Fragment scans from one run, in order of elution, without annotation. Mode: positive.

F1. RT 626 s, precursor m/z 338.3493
- 67.0543 (33)
- 69.0698 (83)
- 71.0864 (25)
- 79.0532 (26)
- 81.0701 (44)
- 83.0854 (100)
- 85.1027 (13)
- 86.0601 (27)
- 91.0556 (12)
- 93.0703 (60)
- 95.0845 (53)
- 97.0662 (28)
- 97.1014 (49)
- 100.0760 (36)
- 107.0862 (38)
- 109.1006 (48)
- 111.0812 (38)
- 114.0922 (13)
- 121.1011 (45)
- 125.0951 (18)
- 128.1089 (22)
- 135.1171 (60)
- 139.1114 (22)
- 142.1241 (18)
- 149.1314 (15)
- 153.1267 (14)
- 296.3301 (15)
- 303.3003 (14)

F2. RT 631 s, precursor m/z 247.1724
- 59.9317 (6)
- 66.0328 (6)
- 76.9327 (6)
- 83.0627 (5)
- 107.0598 (11)
- 117.9613 (8)
- 124.0862 (100)
- 125.0897 (11)
- 148.0851 (9)
- 149.0911 (5)
- 230.9007 (5)

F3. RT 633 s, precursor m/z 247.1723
- 66.0319 (5)
- 74.9395 (5)
- 76.9288 (4)
- 107.0605 (19)
- 124.0874 (100)
- 128.9668 (4)
- 148.0862 (24)
- 149.0891 (4)
- 165.1113 (7)

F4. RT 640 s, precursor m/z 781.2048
- 80.9466 (16)
- 82.9468 (18)
- 223.0624 (66)
- 225.0449 (17)
- 281.0547 (28)
- 282.0671 (16)
- 283.0667 (17)
- 299.0622 (20)
- 300.0589 (18)
- 301.0571 (19)
- 303.0711 (17)
- 341.0209 (34)
- 342.0237 (16)
- 355.0709 (100)
- 356.0646 (66)
- 357.0670 (45)
- 358.0739 (39)
- 359.0220 (47)
- 360.0173 (24)
- 371.0986 (36)
- 372.1033 (41)
- 385.1255 (19)
- 429.0919 (51)
- 430.0883 (34)
- 431.0930 (31)
- 433.0819 (20)
- 446.1182 (25)
- 447.1181 (23)

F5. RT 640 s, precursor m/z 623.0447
- 269.9409 (7)
- 289.9373 (6)
- 331.9536 (7)
- 351.9637 (14)
- 393.9711 (24)
- 413.9752 (14)
- 415.9703 (9)
- 455.9904 (23)
- 475.9965 (17)
- 477.9895 (34)
- 478.9835 (6)
- 540.0049 (100)
- 541.0060 (16)
- 558.0171 (30)
- 559.0187 (5)

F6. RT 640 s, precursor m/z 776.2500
- 73.0461 (14)
- 149.0444 (10)
- 150.0427 (5)
- 223.0629 (46)
- 224.0637 (8)
- 266.9958 (8)
- 281.0517 (20)
- 285.0112 (9)
- 297.0835 (17)
- 299.0626 (35)
- 300.0636 (15)
- 327.1385 (6)
- 341.0180 (9)
- 342.0202 (6)
- 355.0698 (100)
- 356.0701 (36)
- 357.0692 (22)
- 359.0266 (30)
- 360.0215 (5)
- 371.1011 (55)
- 372.0998 (36)
- 373.0924 (18)
- 429.0913 (34)
- 430.0834 (12)
- 431.0849 (11)
- 445.1180 (19)
- 446.1267 (6)
- 504.1122 (7)

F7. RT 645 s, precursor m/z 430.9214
- 80.9482 (61)
- 82.9436 (21)
- 90.9766 (100)
- 95.0838 (11)
- 97.0616 (8)
- 97.1018 (8)
- 117.9594 (8)
- 123.0421 (13)
- 123.0803 (11)
- 124.0841 (8)
- 133.9816 (9)
- 148.9793 (10)
- 158.9639 (19)
- 184.8918 (56)
- 191.0685 (9)
- 203.0235 (10)
- 223.0915 (8)
- 226.9549 (10)
- 237.1072 (8)
- 267.1237 (16)
- 309.1300 (9)
- 345.2860 (8)
- 371.1587 (14)
- 415.2914 (8)
- 428.3070 (16)
- 429.1846 (9)
- 429.2876 (49)
- 429.3193 (87)

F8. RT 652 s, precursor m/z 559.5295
- 80.9473 (100)
- 132.9865 (22)
- 158.9629 (26)
- 294.8716 (23)
- 323.1476 (20)
- 520.2631 (19)
- 557.4470 (30)
- 557.4787 (34)

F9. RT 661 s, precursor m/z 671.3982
- 216.9258 (100)
- 226.9558 (77)
- 269.8607 (73)
- 281.2491 (70)
- 307.1534 (71)

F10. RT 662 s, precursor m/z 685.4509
- 80.9453 (36)
- 90.9771 (100)
- 216.9264 (28)
- 226.9539 (27)

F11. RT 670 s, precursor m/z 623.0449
- 80.9479 (11)
- 90.9759 (6)
- 123.0394 (5)
- 158.9643 (22)
- 197.0818 (6)
- 216.9226 (10)
- 218.9171 (6)
- 269.9372 (5)
- 318.7902 (5)
- 329.9586 (5)
- 330.9552 (6)
- 353.9523 (5)
- 354.9406 (7)
- 391.9750 (9)
- 393.9705 (8)
- 413.9787 (14)
- 415.9725 (11)
- 455.9840 (13)
- 476.0021 (19)
- 477.9901 (22)
- 540.0071 (100)
- 541.0090 (10)
- 558.0128 (36)
- 621.3266 (5)

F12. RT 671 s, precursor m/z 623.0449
- 80.9477 (13)
- 125.9899 (8)
- 158.9656 (9)
- 198.8586 (5)
- 215.0286 (5)
- 216.9223 (6)
- 226.9516 (11)
- 237.1037 (6)
- 247.9339 (6)
- 287.9485 (7)
- 289.9432 (10)
- 331.9513 (8)
- 351.9592 (6)
- 352.9473 (5)
- 352.9705 (5)
- 393.9721 (20)
- 395.9567 (6)
- 413.9742 (13)
- 414.9698 (5)
- 415.9752 (12)
- 455.9843 (20)
- 457.9798 (7)
- 475.9949 (13)
- 477.9938 (37)
- 540.0072 (100)
- 541.0043 (11)
- 558.0148 (26)
- 621.4192 (9)

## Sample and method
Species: Homo sapiens
Mass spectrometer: maXis
Study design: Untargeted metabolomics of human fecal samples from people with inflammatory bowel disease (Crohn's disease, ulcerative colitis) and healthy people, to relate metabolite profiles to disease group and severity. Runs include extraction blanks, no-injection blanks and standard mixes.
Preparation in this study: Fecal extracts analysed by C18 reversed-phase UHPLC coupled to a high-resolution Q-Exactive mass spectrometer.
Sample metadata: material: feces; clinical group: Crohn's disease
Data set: IBD Severity Part 2 Human Samples
